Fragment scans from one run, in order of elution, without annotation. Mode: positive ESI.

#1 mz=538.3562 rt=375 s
(538.3561 100); (527.3337 3); (517.3284 2); (527.8311 1); (517.8354 1); (516.3395 1); (282.2679 1)

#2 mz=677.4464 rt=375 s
(641.4341 100); (677.4458 87); (641.9361 66); (642.4385 27); (642.9391 6)

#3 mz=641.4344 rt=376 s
(641.4345 100); (640.4222 2); (640.9266 1)

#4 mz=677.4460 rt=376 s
(641.4343 100); (677.4457 86); (641.9359 68); (642.4379 27); (642.9393 7); (675.4465 5)

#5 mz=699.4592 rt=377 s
(699.4588 100); (663.4471 4); (641.4329 3); (663.9501 2); (670.4525 2); (641.9346 2); (670.9527 2); (516.3455 1); (117.0279 1); (696.4144 1); (655.4346 1); (697.4568 1); (696.0827 1); (664.4526 1); (633.4187 1); (516.8454 1); (655.9308 1); (674.0920 1); (671.4532 1); (696.7548 1); (656.4374 1); (664.9547 1); (681.4129 1)

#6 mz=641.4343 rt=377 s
(641.4343 100); (640.4260 3); (640.9273 2)

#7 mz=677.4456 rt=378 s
(641.4343 100); (677.4449 78); (641.9352 68); (642.4374 25); (675.4457 7); (642.9373 7); (674.4276 4); (640.4281 3)

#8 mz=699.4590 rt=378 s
(699.4587 100); (670.4571 9); (670.9572 5); (641.4354 3); (697.4594 3); (696.4251 2); (663.4461 2); (641.9349 2); (671.4550 2); (663.9506 1); (117.0271 1); (516.3411 1); (662.4401 1); (674.4279 1); (633.4174 1); (655.4299 1); (674.0938 1); (662.9405 1); (696.0867 1); (655.9368 1); (696.7640 1); (695.9137 1); (676.0696 1); (664.4487 1); (175.1125 1); (696.1713 1); (157.1012 1); (679.4428 1); (674.7577 1); (117.0633 1)

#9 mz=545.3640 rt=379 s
(545.3635 100); (516.3418 7); (516.8442 3); (524.3418 2); (524.8415 1); (517.3444 1); (157.0995 1)

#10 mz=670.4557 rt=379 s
(670.4551 100); (641.4332 15); (641.9356 8); (642.4354 2); (640.4274 2); (633.4181 2); (640.9302 1); (633.9191 1); (645.0791 1); (175.1112 1); (644.7427 1); (642.9421 1); (117.0635 1)

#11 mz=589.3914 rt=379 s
(589.3906 100); (545.3638 15); (545.8644 11); (516.3418 5); (586.3689 5); (546.3682 4); (516.8424 4); (586.7091 2); (585.8582 2); (586.0356 1); (517.3442 1); (561.3790 1); (546.8694 1); (568.3668 1); (586.8619 1); (587.0411 1); (157.0988 1); (519.2634 1); (587.3762 1); (568.8707 1); (561.8806 1)

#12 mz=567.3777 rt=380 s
(567.3771 100); (546.3551 1); (556.3533 1); (546.8596 1)

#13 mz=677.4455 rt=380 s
(641.4346 100); (641.9354 65); (677.4454 64); (642.4376 27); (640.4253 9); (640.9285 8); (675.4453 8); (642.9382 6); (674.4299 5); (674.0959 3)

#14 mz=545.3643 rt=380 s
(545.3640 100); (524.3407 1); (524.8411 1); (516.3431 1)

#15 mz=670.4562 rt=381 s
(670.4562 100); (641.4353 3); (641.9362 2); (640.4268 1)

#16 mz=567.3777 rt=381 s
(567.3773 100); (556.3541 2); (546.3520 1); (546.8565 1); (556.8571 1); (547.3584 1)

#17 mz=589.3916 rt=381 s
(589.3909 100); (545.3640 80); (545.8652 57); (546.3666 22); (586.3722 12); (586.0394 7); (546.8689 7); (586.7084 6); (587.0430 3)

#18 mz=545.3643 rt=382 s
(545.3642 100); (524.3398 1); (524.8423 1)

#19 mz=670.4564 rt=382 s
(670.4563 100); (641.4333 1); (640.4270 1)

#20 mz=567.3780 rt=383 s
(567.3781 100); (556.3531 2); (545.3616 1); (546.3563 1); (546.8593 1); (157.0994 1); (556.8588 1); (295.1365 1); (557.3555 1)

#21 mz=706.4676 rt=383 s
(670.4559 100); (706.4673 90); (670.9579 72); (671.4594 29); (671.9609 7); (704.4698 4)

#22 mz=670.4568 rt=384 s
(670.4561 100); (669.4448 2); (669.9482 1)

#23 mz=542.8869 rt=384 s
(524.3409 100); (524.8432 61); (157.0994 21); (525.3442 16); (99.0510 7); (429.2771 6); (215.1473 5); (371.2345 5); (525.8424 5); (539.8666 4); (540.3626 4)

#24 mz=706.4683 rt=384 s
(670.4562 100); (706.4673 75); (670.9578 73); (671.4591 29); (671.9602 8); (704.4681 5)

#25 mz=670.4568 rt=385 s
(670.4564 100); (640.4258 1)

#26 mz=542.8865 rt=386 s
(524.3412 100); (524.8432 53); (157.0999 18); (525.3452 14); (371.2323 5); (99.0518 4); (525.8441 4); (429.2781 4)

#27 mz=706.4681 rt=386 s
(670.4566 100); (670.9579 70); (706.4675 57); (671.4592 29); (671.9619 8); (704.4694 5); (704.7538 4); (669.4487 4)

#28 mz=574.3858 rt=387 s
(574.3857 100); (545.3638 8); (545.8658 3); (553.3620 1); (571.6993 1); (546.3670 1); (553.8649 1); (571.3638 1)

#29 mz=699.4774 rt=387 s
(699.4774 100); (670.4559 16); (670.9578 9); (671.4589 3); (669.4469 2); (662.4413 1); (662.9421 1); (669.9490 1); (671.9583 1); (663.4478 1)

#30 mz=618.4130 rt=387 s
(618.4128 100); (574.3861 18); (574.8885 14); (545.3640 9); (545.8659 6); (540.0043 5); (575.3901 5); (615.3899 2); (546.3683 2); (477.9859 2); (575.8906 2); (614.8829 2); (558.0152 2); (615.7310 1); (590.4012 1); (597.3910 1); (475.9930 1); (596.0582 1); (615.5846 1); (616.0620 1); (455.9828 1); (415.9658 1); (616.3923 1); (393.9642 1); (615.8809 1); (546.8676 1); (596.3895 1); (596.7206 1); (590.9016 1); (157.1010 1)

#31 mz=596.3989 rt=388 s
(596.3992 100); (575.3732 1); (585.3755 1); (157.1002 1); (575.8787 1)

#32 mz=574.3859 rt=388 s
(574.3855 100); (545.3633 2); (553.3621 1); (553.8629 1); (545.8657 1)

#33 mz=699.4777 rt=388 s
(699.4771 100); (670.4568 5); (670.9577 2); (669.4470 1); (671.4606 1); (669.9493 1)

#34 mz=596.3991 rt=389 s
(596.3986 100); (585.3757 1); (575.3768 1); (157.0988 1); (585.8759 1)

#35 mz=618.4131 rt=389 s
(618.4130 100); (574.3855 63); (574.8873 46); (575.3885 18); (540.0032 9); (575.8920 5); (615.3977 3); (615.7313 3); (477.9875 3); (558.0133 2); (545.8669 2); (545.3672 2); (590.3972 2)

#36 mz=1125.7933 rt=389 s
(1125.7916 100)

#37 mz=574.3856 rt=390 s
(574.3857 100); (553.3622 1); (553.8623 1)

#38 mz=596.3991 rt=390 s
(596.3992 100); (585.3782 2); (585.8771 1); (575.3742 1); (575.8754 1); (157.1000 1); (574.3856 1); (576.3726 1)

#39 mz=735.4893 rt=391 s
(699.4771 100); (735.4883 83); (699.9785 74); (700.4808 32); (700.9825 8); (733.4892 6)

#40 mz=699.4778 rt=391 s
(699.4772 100); (669.4485 1)

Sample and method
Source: Paenibacillus
Instrument: impact HD
Medium: Nutrient Broth
Treatment: no additive
Time: 48 h
Material: bacterial culture extract
Title: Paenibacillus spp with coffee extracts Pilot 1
